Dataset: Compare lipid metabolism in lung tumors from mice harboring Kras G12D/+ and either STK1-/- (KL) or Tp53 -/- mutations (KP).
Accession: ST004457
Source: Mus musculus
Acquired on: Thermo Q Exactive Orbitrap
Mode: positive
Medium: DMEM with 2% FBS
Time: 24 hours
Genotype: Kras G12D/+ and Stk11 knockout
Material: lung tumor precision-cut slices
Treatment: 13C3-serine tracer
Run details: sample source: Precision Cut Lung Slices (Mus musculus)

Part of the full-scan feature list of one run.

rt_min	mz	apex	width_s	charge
11.08	637.518	1.7e6	10	1
11.08	826.559	1.4e6	5	1
11.08	808.547	1.2e6	7	-
11.08	758.541	9.3e5	9	-
11.08	666.429	6.6e5	4	-
11.08	778.502	6.5e5	4	1
11.08	840.574	5.7e6	6	1
11.08	776.522	3.5e6	5	-
11.08	1560.057	1.6e6	4	1
11.08	810.600	6.9e5	7	-
11.08	658.525	6.8e5	8	-
11.09	805.537	5.7e6	5	-
11.09	772.548	5.5e6	7	1
11.09	793.548	5.1e6	5	1
11.09	776.579	4.9e6	6	1
11.09	787.526	3.9e6	5	1
11.09	823.548	3.2e6	5	1
11.09	649.401	2.3e6	4	1
11.09	536.277	1.8e6	5	1
11.09	811.529	1.3e6	5	-
11.09	853.578	8.2e5	7	-
11.09	738.564	6.4e5	5	-
11.09	710.474	6.3e5	5	-
11.09	834.564	5.7e5	7	-
11.10	799.548	2.1e6	5	-
11.10	1424.068	1.4e6	3	1
11.10	554.287	1.2e6	5	-
11.10	1066.708	1.1e6	4	-
11.10	895.569	1.0e6	4	1
11.10	635.538	1.0e6	4	1
11.10	813.545	9.9e5	5	-
11.10	752.727	7.9e5	7	-
11.10	809.550	7.4e5	7	-
11.10	736.548	5.9e5	8	-
11.11	854.554	5.4e6	15	-
11.11	802.538	4.4e6	11	1
11.11	778.558	3.5e6	4	1
11.11	723.539	2.9e6	4	1
11.11	1033.734	2.5e6	4	1
11.11	761.532	2.3e6	4	-
11.11	802.559	2.2e6	5	1
11.11	568.303	1.2e6	4	1
11.11	607.508	1.1e6	5	1
11.11	785.532	9.1e5	4	-
11.11	810.565	7.6e5	5	-
11.11	639.534	5.8e5	8	-
11.12	790.538	2.8e6	5	1
11.12	739.526	2.5e6	7	-
11.12	512.277	2.2e6	4	1
11.12	709.609	1.9e6	4	-
11.12	775.547	1.8e6	8	1
11.12	817.578	1.7e6	4	1
11.12	530.287	1.7e6	5	1
11.12	750.564	1.5e6	6	1
11.12	736.584	1.2e6	5	1
11.12	531.462	1.0e6	12	-
11.12	866.590	8.3e5	14	-
11.12	721.645	5.8e5	10	-
11.13	769.548	5.0e6	4	1
11.13	1024.677	3.7e6	5	1
11.13	1229.772	2.5e6	4	1
11.13	757.537	1.9e6	8	-
11.13	717.525	1.8e6	10	-
11.13	583.508	1.6e6	5	1
11.13	852.576	1.5e6	6	-
11.13	888.595	1.5e6	4	1
11.13	786.528	1.3e6	15	-
11.13	811.531	9.6e5	7	-
11.13	1594.080	6.7e5	3	-
11.13	550.293	6.5e5	4	-
11.13	916.589	5.8e5	5	-
11.14	1472.041	2.7e6	4	1
11.14	1427.033	2.7e6	5	1
11.14	855.557	2.6e6	17	-
11.14	1382.021	8.8e5	6	1
11.14	1510.061	6.8e5	3	-
11.14	1406.078	6.3e5	3	-
11.14	860.806	5.8e5	6	-
11.15	659.512	1.9e6	5	1
11.15	544.303	1.6e6	3	-
11.15	1586.074	1.4e6	4	1
11.15	785.587	7.3e5	9	-
11.15	867.593	5.9e5	7	-
11.15	679.448	2.7e6	5	1
11.15	1450.085	2.5e6	4	1
11.15	1470.054	1.3e6	4	1
11.15	808.583	1.2e6	12	-
11.15	722.512	1.1e6	4	-
11.15	773.520	1.0e6	6	-
11.15	828.575	8.6e5	9	1
11.15	713.510	8.4e5	7	-
11.15	698.557	7.6e5	7	-
11.15	954.605	6.4e5	6	-
11.16	838.595	1.9e6	7	1
11.16	708.552	1.4e6	6	1
11.16	792.553	1.3e6	3	-
11.16	1620.093	1.1e6	4	1
11.17	808.560	2.9e6	12	-
11.17	1520.039	2.5e6	5	1
11.17	731.520	1.2e6	3	1
11.17	1496.042	1.1e6	5	-
11.17	1555.080	7.5e5	5	-
11.17	819.564	6.1e5	4	-
11.18	1515.085	4.9e6	5	1
11.18	800.570	6.7e5	5	-
11.18	1512.061	6.5e5	7	1
11.19	1429.035	1.2e6	6	1
11.19	784.584	1.1e6	8	-
11.19	897.621	9.9e5	6	-
11.19	526.292	9.0e5	10	1
11.20	1408.037	5.7e6	5	1
11.20	677.559	3.2e6	6	1
11.20	721.585	2.7e6	5	1
11.20	763.558	9.9e5	3	-
11.20	742.478	5.8e5	4	-
11.21	802.595	1.2e6	18	-
11.21	746.532	7.5e5	8	1
11.22	774.564	5.1e6	6	1
11.22	814.595	3.3e6	7	1
11.22	1660.089	2.5e6	3	1
11.22	933.546	1.2e6	5	1
11.22	790.595	8.1e5	9	-
11.22	898.624	6.2e5	6	-
11.22	1677.115	5.9e5	2	-
11.22	566.522	5.7e5	4	-
11.22	1653.114	1.4e6	4	1
11.22	795.564	1.4e6	5	1
11.22	1613.095	1.1e6	8	-
11.22	863.788	7.7e5	26	-
11.23	1636.089	5.3e6	4	1
11.23	662.475	2.0e6	7	1
11.23	889.794	1.9e6	12	-
11.23	591.497	1.0e6	10	1
11.23	856.562	7.5e5	11	-
11.23	783.552	7.4e5	6	-
11.24	731.529	6.4e6	2	-
11.24	1477.047	4.7e6	5	1
11.24	1432.037	4.1e6	5	1
11.24	782.569	2.4e6	5	-
11.24	738.505	2.0e6	7	-
11.24	906.820	1.2e6	20	1
11.24	803.598	8.7e5	9	-
11.24	502.293	7.8e5	8	-
11.24	925.516	6.5e5	5	-
11.24	1767.147	6.0e5	3	1
11.25	1750.122	2.8e6	4	1
11.25	583.323	1.9e6	5	1
11.25	1591.078	1.2e6	6	1
11.25	760.548	1.2e6	5	1
11.25	603.292	9.0e5	6	-
11.26	909.545	5.7e6	6	1
11.26	1615.079	1.8e6	3	1
11.26	1649.084	7.0e5	6	-
11.27	1774.121	5.5e6	5	1
11.27	750.504	3.0e6	6	1
11.27	1456.037	2.8e6	4	1
11.27	1503.063	2.1e6	13	1
11.27	1662.101	1.7e6	10	1
11.27	827.663	1.5e6	7	1
11.27	1791.147	1.3e6	4	1
11.27	850.595	9.9e5	6	1
11.27	645.545	6.5e5	6	-
11.27	672.541	5.7e5	5	-
11.28	822.564	6.0e6	6	1
11.28	693.600	4.5e6	4	1
11.28	809.605	2.9e6	4	-
11.28	675.589	2.0e6	5	1
11.28	735.572	6.6e5	9	-
11.28	620.566	4.9e6	5	1
11.28	1480.066	1.5e6	10	-
11.28	1506.048	1.2e6	2	1
11.28	890.799	1.1e6	39	1
11.29	765.537	2.6e6	12	-
11.29	832.570	1.8e6	10	1
11.29	800.520	1.1e6	4	-
11.29	887.789	1.0e6	10	1
11.29	753.731	7.9e5	16	-
11.29	1679.132	7.8e5	4	1
11.29	512.197	6.1e5	4	-
11.30	1482.052	1.6e6	5	1
11.30	1527.064	1.4e6	4	1
11.30	805.574	1.3e6	6	-
11.30	649.401	1.2e6	5	1
11.30	565.518	1.2e6	5	1
11.30	1664.111	7.7e5	8	1
11.30	1420.038	7.5e5	5	1
11.30	1652.094	7.1e5	13	-
11.30	1551.066	6.9e5	4	-
11.30	857.778	6.7e5	14	-
11.31	766.538	4.7e6	13	1
11.31	742.537	4.5e6	13	-
11.31	714.505	1.5e6	10	1
11.31	1723.100	1.5e6	3	1
11.31	1726.112	1.2e6	5	1
11.31	1699.099	1.2e6	4	1
11.31	520.508	1.2e6	6	1
11.31	845.529	8.5e5	5	-
11.31	741.548	6.4e5	6	-
11.31	615.499	5.9e5	10	-
11.32	1458.052	3.6e6	7	1
11.32	727.575	2.8e6	5	-
11.32	844.614	2.2e6	5	1
11.32	686.476	2.0e6	6	1
11.32	837.574	1.8e6	4	1
11.32	712.527	1.2e6	7	-
11.32	760.200	9.7e5	5	-
11.32	1532.071	7.4e5	4	1
11.32	801.523	5.9e5	4	-
11.33	820.549	1.4e6	5	-
11.33	837.576	1.3e6	4	1
11.33	814.477	9.8e5	3	-
11.33	856.594	8.8e5	11	1
11.33	1686.103	7.3e5	9	1
11.33	1598.089	6.2e5	4	-
11.33	1702.112	5.7e5	8	-
11.34	1508.066	3.4e6	6	1
11.34	1434.052	2.9e6	10	-
11.34	1553.078	2.3e6	6	1
11.34	1422.052	2.1e6	5	1
11.34	743.541	1.7e6	13	-
11.34	873.622	9.8e5	6	-
11.34	1614.093	8.9e5	7	-
11.34	1446.053	8.6e5	6	1
11.35	1529.079	4.7e6	5	1
11.35	662.511	2.5e6	5	1
11.35	821.531	1.6e6	6	1
11.35	1587.083	1.2e6	5	1
11.35	1575.091	1.1e6	3	-
11.35	1550.085	9.9e5	4	1
11.35	1026.693	9.2e5	4	1
11.35	1675.098	6.7e5	6	1
11.35	1590.094	6.5e5	6	1
11.35	1505.078	5.5e6	5	1
11.35	1611.085	1.2e6	6	1
11.35	1618.098	1.1e6	9	-
11.35	786.507	7.6e5	7	-
11.35	1526.080	7.5e5	3	-
11.35	896.601	6.9e5	4	-
11.35	1639.102	5.7e5	3	-
11.36	913.579	6.3e6	6	1
11.36	736.490	4.9e6	5	1
11.36	813.573	3.2e6	5	1
11.36	797.530	2.4e6	7	-
11.36	1424.059	9.8e5	6	-
11.36	1564.091	8.7e5	3	1
11.36	694.480	7.2e5	7	-
11.36	636.496	6.4e5	5	-
11.36	657.234	6.3e5	6	-
11.37	1435.056	2.5e6	10	-
11.37	776.522	1.9e6	7	1
11.37	834.562	1.1e6	4	1
11.37	1574.087	1.1e6	4	-
11.37	839.597	9.1e5	3	-
11.37	1615.101	8.6e5	3	-
11.37	589.483	7.8e5	10	-
11.37	1643.107	6.1e5	6	-
11.37	1600.088	5.9e5	6	1
11.38	797.551	1.9e6	5	-
11.38	923.638	8.3e5	5	-
11.38	1543.079	8.3e5	8	1
11.39	764.579	1.1e6	6	1
11.39	547.472	5.8e5	4	-
11.40	1463.079	3.6e6	8	1
11.40	810.563	2.1e6	5	1
11.40	834.526	1.6e6	12	1
11.40	858.524	7.9e5	12	-
11.41	814.594	2.5e6	5	1
11.41	734.549	2.4e6	9	-
11.41	715.575	2.1e6	6	1
11.41	736.585	1.7e6	5	1
11.41	1394.058	1.0e6	5	-
11.41	786.563	1.0e6	4	-
11.41	860.806	7.9e5	16	1
11.41	768.493	7.3e5	11	-
11.41	866.799	7.2e5	7	-
11.41	1542.073	7.1e5	6	-
11.41	1558.086	6.3e5	11	1
11.42	785.606	4.1e6	5	1
11.42	826.595	2.2e6	8	1
11.42	738.542	2.1e6	7	1
11.42	768.580	1.9e6	5	1
11.42	931.843	6.5e5	11	-
11.42	869.823	6.3e5	7	-
11.42	1545.086	5.8e5	8	-
11.42	1493.076	5.7e5	4	-
11.42	1534.084	6.0e6	4	1
11.42	766.595	3.3e6	5	1
11.42	826.536	2.2e6	5	1
11.42	763.548	1.2e6	7	-
11.42	856.774	1.1e6	20	-
11.43	1448.068	3.6e6	6	1
11.43	745.585	2.8e6	5	1
11.43	784.585	2.2e6	6	-
11.43	886.785	1.8e6	21	-
11.43	974.816	1.5e6	7	-
11.43	734.569	1.5e6	7	-
11.43	679.565	1.1e6	4	-
11.43	1256.792	1.0e6	5	-
11.43	607.492	9.5e5	8	-
11.43	534.488	8.6e5	5	1
11.43	811.529	5.8e5	6	-
11.44	842.590	6.6e6	5	1
11.44	867.817	2.5e6	16	1
11.44	741.542	1.2e6	4	-
11.44	1522.084	9.7e5	5	1
11.44	977.827	9.0e5	18	-
11.44	666.507	8.9e5	8	-
11.44	1556.097	6.5e5	6	-
11.44	672.541	5.8e5	5	-
11.44	1619.103	5.8e5	12	1
11.45	1510.085	5.6e6	6	1
11.45	825.563	3.1e6	4	1
11.45	516.426	2.5e6	5	1
11.45	564.429	2.5e6	4	1
11.45	746.533	1.1e6	7	1
11.45	868.606	9.5e5	6	1
11.45	800.580	7.8e5	6	-
11.45	1472.066	7.0e5	13	-
11.45	790.575	6.8e5	4	-
11.45	696.497	6.4e5	3	-
11.46	646.582	2.6e6	6	1
11.46	740.517	2.3e6	9	-
11.46	810.577	1.8e6	4	-
11.46	835.622	1.8e6	4	1
11.46	785.588	1.3e6	6	-
11.46	1453.101	1.2e6	4	1
11.46	850.559	1.2e6	11	1
11.46	975.821	1.1e6	6	-
11.46	767.522	6.1e5	5	-
11.46	1257.795	5.7e5	3	-
11.47	841.568	5.0e6	6	-
11.47	824.580	3.8e6	6	1
11.47	688.528	1.6e6	10	1
11.47	1255.789	1.3e6	4	-
11.47	776.552	1.2e6	3	-
11.47	691.574	1.2e6	3	1
11.47	741.670	7.3e5	8	-
11.48	802.535	2.9e6	5	1
11.48	894.601	1.9e6	4	1
11.48	722.563	1.4e6	4	-
11.48	764.558	7.5e5	5	-
11.48	714.543	6.9e5	7	-
11.48	641.550	6.7e5	10	-
11.48	797.579	6.2e5	4	-
11.49	897.584	2.4e6	5	1
11.49	637.555	1.7e6	5	1
11.49	1479.116	1.5e6	4	1
11.49	1503.116	7.0e5	3	1
11.49	1474.084	4.3e6	4	1
11.49	842.572	2.2e6	6	-
11.49	1634.115	2.1e6	5	1
11.49	1608.100	1.2e6	7	-
11.49	540.498	9.7e5	6	-
11.49	827.562	9.4e5	8	-
11.49	864.639	7.4e5	3	-
11.49	1658.114	6.3e5	4	1
11.50	1516.113	7.8e5	6	-
11.51	1421.106	6.0e6	3	1
11.51	1581.135	2.4e6	3	1
11.51	636.496	1.9e6	5	1
11.51	1426.136	1.7e6	3	1
11.51	838.594	1.6e6	5	1
11.51	1457.104	1.2e6	3	1
11.51	1541.123	7.7e5	4	1
11.51	801.563	6.1e5	3	-
11.51	1501.098	5.8e5	5	-
11.52	1557.136	4.1e6	3	1
11.52	681.523	4.1e6	5	1
11.52	873.584	2.7e6	5	1
11.52	613.555	2.6e6	5	-
11.52	1610.114	2.4e6	5	1
11.52	1507.121	2.3e6	4	1
11.52	818.593	1.7e6	7	1
11.52	614.558	1.7e6	4	-
11.52	741.527	1.3e6	8	-
11.52	1441.072	1.1e6	3	1
11.52	1431.090	1.1e6	4	1
11.52	870.599	9.9e5	3	1
11.52	1511.139	9.5e5	4	-
11.53	712.526	6.4e6	4	1
11.53	690.544	5.6e6	5	1
11.53	661.527	5.4e6	4	1
11.53	796.548	2.5e6	4	1
11.53	776.580	2.4e6	6	1
11.53	814.595	1.8e6	5	-
11.53	836.522	1.2e6	4	1
11.53	1587.116	9.5e5	3	1
11.53	1418.069	8.0e5	4	-
11.53	1517.118	7.1e5	4	-
11.54	579.534	5.7e6	4	1
11.54	1533.136	2.3e6	4	1
11.54	768.574	1.7e6	3	-
11.54	810.600	9.8e5	6	-
11.55	1584.099	1.7e6	4	1
11.56	700.573	5.6e6	5	1
11.56	1424.068	5.0e6	4	1
11.56	682.562	3.0e6	4	1
11.56	1498.085	2.4e6	6	1
11.56	882.606	1.7e6	3	1
11.56	1544.085	6.7e5	3	-
